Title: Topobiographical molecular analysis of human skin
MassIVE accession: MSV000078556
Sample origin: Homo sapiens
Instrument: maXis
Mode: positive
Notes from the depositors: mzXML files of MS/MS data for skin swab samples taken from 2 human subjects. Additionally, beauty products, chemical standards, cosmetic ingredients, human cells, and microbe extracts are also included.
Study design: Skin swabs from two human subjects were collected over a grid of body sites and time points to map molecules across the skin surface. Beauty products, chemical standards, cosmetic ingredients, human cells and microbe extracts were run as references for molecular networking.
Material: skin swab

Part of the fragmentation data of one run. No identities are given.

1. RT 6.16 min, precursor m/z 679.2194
365.1337 100;
337.1017 36;
366.1366 29;
338.1052 11;
367.1397 4

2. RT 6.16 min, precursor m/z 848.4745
105.0672 100;
831.4890 69;
832.4871 65;
147.0775 44;
225.1175 39;
181.0986 36;
271.1487 35;
287.1413 32;
846.5422 27;
119.0849 25;
419.2313 24;
808.0143 24;
131.0810 23;
145.0616 23;
507.9803 23;
641.7746 23;
315.1983 22;
547.4803 22;
353.2112 21;
355.1873 21;
402.1398 21;
715.4579 21

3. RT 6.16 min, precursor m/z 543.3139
105.0684 100;
534.8250 37;
535.3267 31;
482.7999 28;
537.2999 21;
225.1239 18;
483.2940 16;
541.2737 14;
537.7950 14;
383.2068 14;
525.3923 13;
226.1287 13;
509.9977 13;
133.0871 11;
527.3180 11;
402.2315 11;
504.5090 11;
433.2346 10;
209.1232 10;
511.1488 10;
535.8190 10;
106.0795 9

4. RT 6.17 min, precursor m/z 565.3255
105.0686 100;
556.8371 64;
504.8133 52;
557.3396 41;
563.3627 36;
557.8324 31;
505.3105 29;
539.4112 29;
243.1199 28;
448.2771 25;
505.8407 23;
133.0880 22;
231.1108 22;
509.9943 21;
525.0522 21;
129.0706 20;
146.0834 20;
341.7087 20;
171.0988 20;
507.7955 20;
163.0735 19;
217.1089 19

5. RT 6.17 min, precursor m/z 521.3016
105.0683 100;
512.8112 47;
513.3176 18;
461.2750 18;
515.7924 15;
513.8132 14;
463.2583 12;
225.1260 11;
251.1364 11;
463.7627 11;
519.0026 11;
515.2899 11;
516.3040 10;
208.1369 7;
438.2563 7;
469.3430 7;
507.5054 7;
517.3028 7;
197.0757 7;
197.1315 7;
298.1536 7;
419.2179 7

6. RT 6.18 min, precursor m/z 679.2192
365.1333 100;
337.1028 49;
366.1374 21;
338.1038 10;
367.1461 4;
677.3681 4

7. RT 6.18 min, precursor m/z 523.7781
105.0678 100;
521.8266 77;
521.3276 73;
515.2857 24;
461.2825 22;
460.7736 18;
515.7947 18;
225.1242 15;
103.0514 15;
106.0705 13;
493.2741 12;
498.5046 11;
265.1584 11;
463.2524 11;
227.1623 10;
461.7715 10;
124.8635 10;
359.6866 10;
381.2400 10;
394.2370 10;
100.9912 9;
133.0833 9

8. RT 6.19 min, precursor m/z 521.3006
105.0673 100;
512.8097 50;
513.3124 34;
515.2938 32;
463.2607 27;
513.8043 25;
463.7622 23;
519.2581 23;
514.3437 22;
225.1231 20;
451.2581 19;
460.7911 19;
489.8315 19;
518.3802 19;
335.2237 18;
400.0175 18;
509.9853 17;
367.2826 16;
489.3582 16;
511.2432 16;
519.3094 16;
515.7800 16

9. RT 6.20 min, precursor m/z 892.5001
875.5117 100;
225.1250 86;
105.0677 81;
876.5177 54;
877.5249 26;
147.0760 25;
131.0880 22;
373.2184 17;
463.2380 17;
771.4580 17;
133.0838 16;
878.5146 15;
103.0530 15;
221.1394 14;
265.1621 14;
251.1375 13;
365.1291 13;
441.2647 13;
726.4081 13;
226.1300 12;
283.1739 12;
178.1148 11

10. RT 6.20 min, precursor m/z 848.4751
105.0681 100;
831.4938 73;
225.1246 50;
832.4823 44;
147.0773 35;
121.0637 31;
221.1345 24;
131.0805 23;
133.0827 22;
93.0653 21;
523.2589 21;
199.0931 19;
833.4856 19;
271.1506 17;
265.1659 17;
169.1018 16;
637.3498 15;
214.1204 15;
479.2427 15;
137.0854 14;
200.1027 14;
239.1496 14

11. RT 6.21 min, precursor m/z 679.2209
365.1326 100;
337.1019 52;
366.1360 21;
338.1045 18;
367.1395 6;
677.3620 4

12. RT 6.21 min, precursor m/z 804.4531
787.4664 100;
105.0678 97;
147.0771 46;
225.1225 41;
683.4045 27;
788.4619 27;
133.0821 26;
789.4713 24;
287.1411 23;
106.0709 21;
177.1086 21;
121.0624 19;
149.0938 18;
131.0681 17;
373.2120 17;
466.2683 16;
129.0931 15;
131.0850 14;
221.1378 14;
254.1543 14;
135.0816 13;
193.1157 13

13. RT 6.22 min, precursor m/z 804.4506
105.0684 100;
787.4591 78;
788.4676 63;
225.1248 44;
133.0841 41;
147.0771 23;
789.4651 23;
353.2070 22;
131.0835 21;
375.1953 19;
156.0719 18;
313.1762 17;
417.2457 17;
121.0632 15;
463.2573 15;
683.3973 15;
199.0900 15;
287.1412 15;
165.0879 15;
295.1721 15;
373.2079 14;
365.1348 13

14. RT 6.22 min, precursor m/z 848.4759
105.0674 100;
831.4858 82;
225.1281 75;
832.4863 63;
177.1086 23;
147.0765 20;
226.1283 20;
575.2755 19;
638.8063 18;
324.9582 18;
223.1142 17;
589.2454 17;
666.5836 17;
245.0924 16;
119.0825 16;
133.0844 16;
241.1122 16;
461.2889 16;
313.1662 15;
523.2980 15;
640.3046 15;
802.2409 15

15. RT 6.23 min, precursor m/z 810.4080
365.1329 100;
243.1198 91;
463.2547 86;
142.0601 81;
265.1648 67;
315.1743 67;
301.1581 65;
806.4887 65;
790.4701 60;
806.5770 60;
413.2472 59;
287.1439 57;
507.2816 53;
375.1933 50;
118.0737 45;
244.1285 45;
441.7386 45;
590.0274 45;
151.0755 43;
157.0745 43;
215.1115 43;
807.4991 43

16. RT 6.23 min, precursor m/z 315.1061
149.0581 100;
105.0327 23;
313.1574 11;
150.0638 9;
177.0866 7;
151.0643 6;
106.0374 5;
107.0844 5;
107.9667 5;
147.1113 5;
162.1329 5;
170.0264 5;
257.0978 5;
300.2031 5;
221.1881 4;
237.9306 4;
295.0787 4

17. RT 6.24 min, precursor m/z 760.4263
743.4375 100;
105.0682 55;
639.3755 41;
744.4401 40;
133.0852 35;
373.2114 25;
177.1090 22;
329.1829 18;
225.1234 17;
265.1604 17;
745.4385 16;
269.1447 15;
435.0904 13;
365.1354 13;
463.2465 13;
107.0741 12;
416.0648 12;
640.3741 12;
703.0888 12;
147.0799 12;
219.1407 12;
89.0605 11

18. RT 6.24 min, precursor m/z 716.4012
699.4078 100;
105.0691 63;
595.3414 52;
700.4050 36;
373.2142 31;
121.0650 24;
225.1262 21;
596.3501 19;
133.0881 17;
397.2387 13;
365.1318 12;
106.0745 11;
165.0649 10;
261.1205 10;
337.1118 10;
701.4150 10;
269.2107 10;
357.2021 10;
142.0624 9;
192.0975 9;
223.1082 9;
251.1563 9

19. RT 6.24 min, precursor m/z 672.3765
655.3823 100;
656.3807 88;
105.0676 61;
147.0775 39;
551.3231 34;
373.2171 28;
669.4292 27;
365.1357 24;
221.1385 21;
417.2360 21;
121.0634 19;
657.4931 18;
163.0771 17;
243.1168 17;
553.2356 15;
552.3194 14;
106.0663 13;
148.0895 13;
503.2860 13;
93.0653 13;
183.0993 13;
287.2590 13

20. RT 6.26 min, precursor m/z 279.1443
149.0214 100;
121.0254 24;
245.2253 11;
119.0809 10;
215.9123 8;
179.1421 8;
165.1696 8;
107.0850 8;
274.1360 8;
91.0528 7;
165.0368 7;
237.1155 7;
105.0674 7;
167.1429 7;
175.1467 7;
263.2282 7;
95.0862 6;
109.0644 6;
123.1190 6;
153.1277 6;
169.9227 6;
239.1219 6

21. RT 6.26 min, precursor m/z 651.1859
337.1017 100;
338.1053 29;
339.1078 12;
177.1059 9;
371.1619 8;
649.3168 7;
358.1158 7;
171.1169 6;
264.1620 6;
365.1376 6;
166.9836 5;
267.0815 5;
309.2052 5;
333.1664 5;
649.3720 5;
615.4069 5;
153.1203 5;
167.0941 5;
247.0196 5;
279.1523 5;
309.1737 5;
340.1924 5

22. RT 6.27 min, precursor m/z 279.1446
149.0213 100;
150.0242 15;
121.0277 14;
181.1184 4;
245.2249 4;
228.0441 4;
165.1301 4;
167.0288 3;
120.9644 3;
175.1460 3

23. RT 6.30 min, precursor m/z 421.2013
341.2649 100;
342.2730 19;
141.1107 17;
149.0200 10;
419.2545 9;
341.1686 8;
343.2619 7;
380.0995 7;
387.2885 7;
328.1197 6;
112.0874 6;
217.0444 6;
261.0434 6;
359.2342 6;
389.3179 6;
169.1383 5;
300.0171 5;
336.1598 5;
105.0287 5;
123.1146 5;
171.1341 5;
205.9540 5

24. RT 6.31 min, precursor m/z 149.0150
121.0266 100;
105.0312 76;
132.0761 16;
93.0321 14;
122.0349 14;
123.0815 14;
133.0972 14;
128.9531 13;
128.0224 12;
90.9770 12;
106.0357 12;
131.9995 12;
147.0751 12

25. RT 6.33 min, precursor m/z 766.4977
749.4985 100;
744.3340 75;
750.5170 66;
371.1678 64;
291.2220 59;
755.3846 52;
105.0695 48;
221.0817 45;
685.3783 45;
227.1234 43;
324.3063 43;
615.3530 43;
93.0654 41;
115.0515 41;
231.1833 41;
353.2043 41;
431.1722 41;
652.8117 41;
686.3311 41;
316.9833 39;
369.1711 39;
242.0981 37

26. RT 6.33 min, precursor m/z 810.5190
793.5278 100;
247.2036 84;
253.1380 76;
262.1207 66;
163.1065 61;
247.1073 61;
354.1315 61;
105.0288 58;
113.0578 58;
466.3114 58;
744.3525 58;
802.9733 58;
97.0975 55;
366.8027 55;
441.2290 55;
692.4177 55;
283.0726 53;
331.1086 53;
467.2951 53;
469.2871 53;
493.3228 53;
507.2726 53

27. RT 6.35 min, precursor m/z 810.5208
793.5215 100;
247.2055 98;
794.5370 95;
423.8877 77;
265.1758 72;
133.0845 67;
163.1090 67;
741.4443 58;
169.0840 56;
391.3605 56;
253.1348 53;
273.2141 53;
567.2802 53;
210.1178 51;
219.1231 51;
263.1614 51;
727.4357 51;
136.0840 49;
145.0951 49;
147.0824 49;
149.0956 49;
353.2079 49

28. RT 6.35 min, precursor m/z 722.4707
705.4744 100;
380.1499 52;
365.1307 41;
179.0054 39;
298.2462 39;
379.1505 37;
679.2629 36;
279.1558 35;
315.1241 35;
706.4731 35;
447.2716 33;
154.0493 32;
720.2626 32;
163.1116 31;
211.1132 31;
289.2101 31;
382.2538 31;
520.4412 31;
135.0793 29;
253.1284 29;
299.1843 29;
373.2006 29

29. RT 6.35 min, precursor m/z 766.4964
749.5031 100;
121.0628 72;
750.5090 55;
221.1352 44;
353.2173 35;
479.2539 35;
247.2042 34;
441.1872 30;
743.3272 30;
175.0988 27;
371.1869 27;
511.3556 27;
605.2988 27;
645.2292 27;
135.0793 26;
146.1026 26;
439.2433 26;
613.0175 26;
109.1039 25;
111.0772 25;
273.2217 25;
331.1714 25

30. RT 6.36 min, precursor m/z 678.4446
365.1329 100;
337.1036 64;
366.1352 43;
661.4536 29;
338.1041 11;
265.1616 11;
349.1783 8;
485.2359 8;
367.1911 7;
663.4578 7;
117.0669 7;
121.0672 7;
623.4529 7;
501.3344 6;
317.1249 6;
335.1873 6;
351.1947 6;
417.3190 6;
602.3382 6;
103.0495 6;
125.0924 6;
157.0853 6

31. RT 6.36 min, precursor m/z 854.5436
837.5497 100;
247.2023 92;
838.5615 42;
135.0816 41;
824.3930 41;
93.0692 39;
773.4135 37;
219.1378 36;
121.0642 34;
158.1103 34;
655.3132 33;
794.1412 33;
245.1920 32;
133.0834 30;
389.9655 30;
195.0379 29;
253.1348 29;
287.1479 29;
331.1989 29;
365.1411 29;
371.1563 28;
487.2411 28

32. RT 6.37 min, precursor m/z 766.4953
749.5035 100;
133.0831 56;
750.5091 52;
685.3778 42;
353.2291 32;
177.1193 31;
309.1899 29;
147.0766 28;
331.1699 28;
248.2074 27;
259.1133 27;
752.5214 27;
291.2192 26;
461.2290 24;
763.4437 22;
532.2868 21;
175.0929 21;
751.5012 21;
178.1314 20;
572.2704 19;
120.0870 19;
136.1188 19

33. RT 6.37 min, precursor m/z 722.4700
705.4697 100;
365.1317 96;
706.4815 85;
379.1463 81;
291.2257 80;
247.2065 47;
380.1512 46;
535.3277 40;
119.0840 36;
720.3214 35;
719.3398 34;
177.1136 31;
687.4449 31;
707.4854 28;
680.2349 26;
221.1395 24;
719.4333 24;
149.0961 23;
579.3268 22;
333.2100 21;
305.1840 20;
355.2772 20

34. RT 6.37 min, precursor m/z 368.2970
106.0847 100;
366.1379 84;
345.2073 37;
307.2626 35;
327.1978 29;
350.2985 20;
328.1973 17;
233.2313 9;
95.0823 8;
177.0689 8;
293.1897 8;
335.1508 8;
227.0724 8;
245.0986 8;
275.2003 7;
351.2601 7;
119.0825 7;
308.2569 7;
107.0844 7;
171.0051 7;
213.0531 7;
302.9998 7

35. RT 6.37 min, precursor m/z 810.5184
793.5284 100;
247.2027 71;
487.2244 60;
794.5298 39;
133.0825 33;
249.2150 28;
145.0998 27;
481.2210 25;
795.5308 24;
185.1135 23;
729.3891 22;
121.0638 21;
309.1949 21;
448.7528 21;
662.6113 21;
93.0692 21;
141.1138 21;
214.1165 21;
255.1632 21;
265.1616 21;
339.0640 21;
281.1657 20

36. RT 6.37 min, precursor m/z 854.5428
837.5562 100;
133.0860 63;
487.2255 61;
177.1124 46;
838.5629 39;
488.2391 37;
595.3225 33;
839.5581 31;
773.4059 30;
149.1317 28;
354.1950 28;
800.6705 28;
175.1113 27;
221.1378 27;
259.1165 27;
537.3351 27;
795.3854 27;
112.0369 26;
121.0650 26;
175.0903 26;
852.5566 25;
89.0605 24

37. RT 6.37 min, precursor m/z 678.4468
365.1353 100;
337.1028 52;
661.4504 28;
247.2083 17;
366.1394 16;
662.4531 15;
338.1055 13;
350.1781 8;
349.1780 8;
149.0928 7;
265.1597 7;
121.0620 6;
291.2331 6;
367.1330 6;
135.1117 6;
367.1970 6;
117.0655 6;
221.1301 5;
335.2538 5;
344.1496 5;
601.3218 5;
332.1874 4

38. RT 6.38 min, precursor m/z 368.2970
106.0847 100;
366.1367 71;
345.2067 17;
327.1963 12;
346.2121 8;
307.2632 7;
350.3045 7;
105.0707 7;
351.2043 6;
163.0745 5;
149.0953 4;
179.1367 4;
235.0536 4;
342.9925 4;
93.0672 4;
199.0342 4;
321.1917 4;
137.0948 4;
107.0892 3;
108.0845 3;
135.0216 3;
138.0392 3

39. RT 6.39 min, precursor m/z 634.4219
617.4252 100;
337.1024 56;
338.1038 25;
618.4279 22;
619.4344 11;
177.1045 11;
132.0860 10;
265.1842 10;
491.2870 10;
147.0775 10;
211.1305 10;
121.0630 9;
247.1982 9;
133.0838 9;
119.0831 8;
291.2306 7;
335.2579 7;
529.3721 7;
155.0701 7;
317.2205 7;
385.2918 7;
184.0688 6

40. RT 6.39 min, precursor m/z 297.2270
183.1351 100;
251.2348 55;
169.1572 25;
184.1365 15;
279.2278 10;
170.1554 9;
252.2413 9;
135.1156 8;
95.0837 8;
153.1253 8;
185.1481 7;
195.1795 6;
241.2079 6;
295.1777 5;
97.1014 5;
181.1291 5;
121.0628 5;
148.9958 5;
253.2423 5;
278.2132 5;
133.1017 5;
241.1492 5

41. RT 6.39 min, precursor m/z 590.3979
573.3986 100;
574.3991 35;
177.1075 22;
291.2290 19;
175.0919 17;
119.0841 16;
121.0650 16;
359.2041 16;
447.2560 15;
247.2071 14;
365.1329 14;
575.3976 13;
588.3591 13;
353.2004 12;
417.7334 12;
284.1774 12;
255.1600 11;
379.1505 11;
251.1270 11;
290.1542 10;
416.2201 10;
555.2390 10

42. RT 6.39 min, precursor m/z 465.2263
385.2904 100;
463.3019 31;
386.2932 24;
401.1624 8;
364.3115 6;
465.2327 6;
387.2942 6;
420.1791 6;
315.2794 5;
419.1768 5;
134.0876 5;
115.1112 4;
350.0762 4;
365.3077 4;
463.1183 4;
109.0997 4;
133.0811 4;
155.1072 4;
240.9863 4;
241.9866 4;
251.0104 4;
401.1277 4

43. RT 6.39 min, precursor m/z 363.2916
164.0761 100;
163.0722 84;
105.0295 28;
195.1206 24;
321.1240 21;
121.0606 19;
361.2213 19;
242.2187 18;
319.0148 18;
346.2071 18;
204.0838 18;
241.1307 17;
169.1978 16;
243.0987 16;
246.1050 16;
305.2639 16;
193.1323 15;
327.2596 15;
191.1041 15;
209.1908 15;
303.1175 15;
312.1875 15

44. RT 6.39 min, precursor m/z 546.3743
529.3721 100;
530.3696 29;
403.2316 20;
133.0829 19;
165.0930 13;
221.1333 11;
531.3774 10;
337.1103 9;
335.2518 9;
404.2376 9;
417.2703 8;
526.9976 8;
121.0604 8;
336.2583 8;
407.2913 8;
240.1037 7;
251.0765 7;
291.2273 7;
508.2222 7;
210.1091 7;
137.0948 7;
166.0959 7

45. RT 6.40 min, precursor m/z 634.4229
617.4243 100;
618.4277 38;
337.1024 31;
133.0841 19;
177.1102 14;
319.2149 13;
335.2578 13;
247.2025 12;
491.2834 12;
338.1026 11;
317.2491 10;
121.0635 10;
221.1360 10;
291.2312 10;
265.1590 8;
619.4383 8;
165.0904 7;
617.5049 7;
91.0528 7;
292.2303 7;
191.1755 6;
149.0977 6

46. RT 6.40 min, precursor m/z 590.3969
573.3975 100;
574.3992 37;
447.2534 14;
177.1085 13;
575.4088 13;
335.2538 12;
133.0840 12;
209.1130 10;
131.0681 9;
317.2405 8;
117.0669 8;
136.0817 8;
291.2291 8;
149.0984 7;
336.2564 7;
341.1869 7;
365.1349 7;
337.1052 6;
221.1327 6;
448.2570 6;
485.3411 6;
227.1293 6

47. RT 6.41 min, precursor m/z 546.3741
529.3722 100;
530.3718 39;
403.2313 34;
133.0839 23;
337.0989 21;
177.1098 18;
335.2556 17;
291.2291 14;
531.3759 14;
147.0823 12;
292.2279 12;
121.0646 12;
135.0784 11;
253.1431 11;
404.2320 11;
359.1986 10;
221.1384 10;
109.0602 9;
202.9860 9;
91.0509 9;
231.0533 9;
538.3679 8

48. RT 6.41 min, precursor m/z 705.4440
365.1342 100;
366.1353 31;
133.0838 10;
703.5398 8;
221.1344 8;
163.0748 8;
702.5328 8;
291.2263 7;
121.0606 6;
335.2550 6;
579.3309 6;
235.1278 6;
105.0317 5;
371.2046 5;
247.1987 5;
691.4551 5;
367.1339 4;
703.4203 4;
145.0950 4;
211.1363 4;
462.6861 4;
662.3578 4

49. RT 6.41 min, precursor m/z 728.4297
641.3478 100;
214.1175 62;
243.1177 42;
725.5049 42;
642.3608 38;
643.3584 34;
479.2404 33;
601.3140 32;
655.3578 32;
365.1439 31;
375.2020 29;
391.1903 29;
215.0849 26;
724.5140 25;
199.0936 25;
230.1129 24;
287.1439 24;
726.5056 24;
170.0912 23;
259.1146 23;
303.1394 23;
141.0524 22

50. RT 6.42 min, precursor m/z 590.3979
573.3953 100;
574.3975 39;
133.0852 16;
177.1101 16;
575.4003 16;
291.2299 13;
447.2568 11;
221.1350 7;
247.2033 7;
121.0626 6;
265.1592 5;
134.0889 5;
165.0894 4;
379.2802 4;
255.1552 4;
318.2515 4;
335.2568 4;
317.2433 4;
131.0692 3;
448.2598 3;
292.2306 3;
360.2031 3

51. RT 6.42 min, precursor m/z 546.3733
529.3707 100;
403.2309 37;
530.3716 34;
335.2532 19;
291.2281 16;
133.0852 14;
177.1071 8;
531.3792 8;
107.0484 7;
253.1380 7;
265.1646 7;
209.1141 6;
292.2373 6;
359.2032 6;
485.3429 6;
297.1620 5;
499.3462 5;
131.0840 5;
266.1595 5;
315.1768 5;
404.2318 5;
131.0680 4

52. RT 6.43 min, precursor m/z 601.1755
365.1335 100;
598.4031 49;
105.0327 43;
422.3600 39;
537.2980 32;
317.1919 31;
138.0835 28;
109.0597 26;
164.0727 25;
301.2234 25;
589.2401 25;
277.0105 24;
443.3610 24;
597.4487 24;
141.1113 23;
190.0939 23;
587.0222 23;
107.0802 22;
163.0708 22;
233.0688 22;
301.1406 22;
344.7509 22

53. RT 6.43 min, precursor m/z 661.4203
365.1307 100;
177.1097 85;
335.2549 64;
133.0848 58;
309.1883 47;
658.5056 45;
317.2492 38;
221.1344 37;
248.2115 35;
121.0644 34;
291.2284 29;
131.0677 28;
184.0680 27;
273.2184 26;
652.9432 26;
654.4478 26;
127.1509 25;
397.2529 25;
292.2290 23;
565.4323 23;
354.2220 22;
659.5083 21

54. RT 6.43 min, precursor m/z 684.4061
597.3239 100;
680.4819 60;
598.3265 53;
339.1020 45;
337.1003 44;
419.2229 43;
331.1640 42;
681.4888 41;
243.1219 39;
177.1111 37;
214.1123 36;
367.1422 35;
156.0711 34;
215.0835 34;
200.1000 32;
273.1295 32;
142.0601 31;
315.1767 30;
230.1091 30;
338.1145 30;
557.3031 29;
674.9763 29

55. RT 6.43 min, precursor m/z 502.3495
485.3436 100;
359.2046 66;
486.3478 55;
360.2087 25;
291.2293 17;
487.3446 13;
133.0866 13;
132.0897 11;
121.0605 10;
335.2545 10;
292.2284 9;
315.1811 9;
247.2036 7;
233.9908 7;
353.1852 7;
178.1100 6;
305.1352 6;
430.7527 6;
273.1624 6;
276.7260 6;
307.0936 6;
317.2167 6

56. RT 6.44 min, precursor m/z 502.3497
485.3439 100;
359.2032 43;
486.3475 26;
291.2304 19;
177.1092 11;
133.0849 10;
271.1483 10;
335.2538 8;
360.2102 8;
209.1131 6;
247.2008 6;
121.0632 4;
221.1341 4;
379.2766 4;
336.2507 4;
487.3482 4;
283.2228 3

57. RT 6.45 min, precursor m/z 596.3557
509.2697 100;
287.1411 63;
155.0652 58;
243.1169 58;
510.2698 54;
171.0592 40;
375.1953 38;
142.0608 37;
112.0479 35;
200.0957 35;
511.2819 35;
127.0366 34;
125.0557 31;
156.0712 31;
163.0683 31;
347.1664 30;
111.0394 29;
177.1075 26;
230.1022 26;
331.1700 26;
131.0902 25;
184.1031 24

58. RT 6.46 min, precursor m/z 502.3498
485.3459 100;
359.2045 57;
486.3477 25;
407.3350 22;
360.2063 12;
133.0840 10;
291.2284 9;
424.3567 8;
177.1102 8;
408.3347 8;
121.0615 8;
487.3472 8;
271.1496 5;
292.2344 5;
335.2550 5;
209.1152 5;
167.1083 5;
247.2044 4

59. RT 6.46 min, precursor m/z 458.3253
315.1781 100;
441.3175 98;
442.3187 24;
209.1155 19;
316.1813 15;
291.2286 10;
133.0835 8;
443.3188 8;
227.1279 8;
121.0620 7;
247.2018 6;
165.0897 5;
147.0806 5;
335.2622 5;
387.1162 5;
163.1064 4;
240.1406 4;
317.1869 4;
311.1975 4;
121.0256 4;
177.1070 4;
91.0521 4

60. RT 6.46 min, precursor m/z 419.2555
163.0729 100;
417.1842 39;
133.0864 31;
221.1375 27;
105.0315 22;
319.1993 22;
320.1982 19;
281.0123 19;
329.1739 19;
161.1067 17;
416.2189 17;
199.1239 17;
285.1568 16;
125.1324 15;
146.0881 15;
274.1760 15;
164.0748 14;
246.1860 14;
319.2419 14;
114.0980 13;
149.1292 13;
243.1446 13
